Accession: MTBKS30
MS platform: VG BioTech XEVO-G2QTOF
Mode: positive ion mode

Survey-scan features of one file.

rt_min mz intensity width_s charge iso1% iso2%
10.88 109.101 5.7e1 4 - - -
10.99 224.162 2.9e2 8 - - -
11.14 124.112 2.3e2 18 - - -
11.20 93.068 4.1e1 5 - - -
11.33 224.167 4.4e2 9 - - -
11.40 607.291 2.3e3 3 1 45 3
11.48 124.112 1.9e2 17 - - -
11.79 124.109 1.3e2 9 - - -
11.89 338.340 5.5e2 2 1 21 -
12.29 224.162 2.7e2 8 - - -
12.38 124.110 1.4e2 7 - - -
12.42 125.117 4.9e1 12 - - -
12.46 224.170 1.4e2 10 - - -
12.57 93.068 3.8e1 8 - - -
12.60 224.165 2.5e2 10 - - -
12.62 124.110 1.9e2 10 - - -
13.14 117.935 2.9e1 4 - - -
13.79 97.967 4.1e1 9 - - -
14.54 97.970 3.8e1 4 - - -
